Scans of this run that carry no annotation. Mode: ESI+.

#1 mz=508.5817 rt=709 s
strong (>30%): 508.582
medium (5-30%): 506.571

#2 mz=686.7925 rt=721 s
strong (>30%): 686.791
medium (5-30%): 671.123

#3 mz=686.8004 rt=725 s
strong (>30%): 686.799 687.131
medium (5-30%): 685.432 686.119 686.449 687.069

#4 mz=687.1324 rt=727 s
strong (>30%): 687.132
medium (5-30%): 380.240 685.431

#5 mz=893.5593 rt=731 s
strong (>30%): 539.243 540.245 615.259 893.557
medium (5-30%): 616.261
weak (<5%): 538.228 540.168 541.247 555.232 570.257 583.233 584.236 585.234 614.254 617.262

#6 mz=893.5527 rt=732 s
strong (>30%): 539.241 540.244 615.257 893.558
medium (5-30%): 541.247 616.261
weak (<5%): 538.230 570.271 583.232 584.241 614.250 617.262

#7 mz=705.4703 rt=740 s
strong (>30%): 576.504 705.463
medium (5-30%): 575.504 577.515 579.498 702.609 703.615

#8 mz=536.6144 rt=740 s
strong (>30%): 536.613
medium (5-30%): 282.280
weak (<5%): 534.557 534.608

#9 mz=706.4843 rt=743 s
strong (>30%): 706.484
medium (5-30%): 577.515
weak (<5%): 578.514 704.622

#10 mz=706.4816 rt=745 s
strong (>30%): 706.481
medium (5-30%): 577.517 703.649

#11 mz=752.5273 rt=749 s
strong (>30%): 148.997 623.497 625.516 749.509 752.530
medium (5-30%): 150.002 167.005 467.252 471.285 601.518 602.526 603.532 604.537 624.504 626.518 627.526 750.513
weak (<5%): 469.257

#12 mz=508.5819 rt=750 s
strong (>30%): 508.582
weak (<5%): 505.314 506.567

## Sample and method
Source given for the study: food metagenome
Acquired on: maXis
Study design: Untargeted metabolomics survey of many fruits, vegetables and herbs as part of the Global FoodOmics project. Each food item is extracted with ethanol and profiled by LC-MS/MS, with solvent blanks between samples.
Preparation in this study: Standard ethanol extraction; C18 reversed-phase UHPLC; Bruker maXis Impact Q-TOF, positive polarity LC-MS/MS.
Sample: material: arugula; extract: ethanol; method: C18 RP-UHPLC, positive mode LC-MS/MS, Bruker maXis Impact
Dataset: GFOP - Food - Plate2 fruit vegetable
Accession: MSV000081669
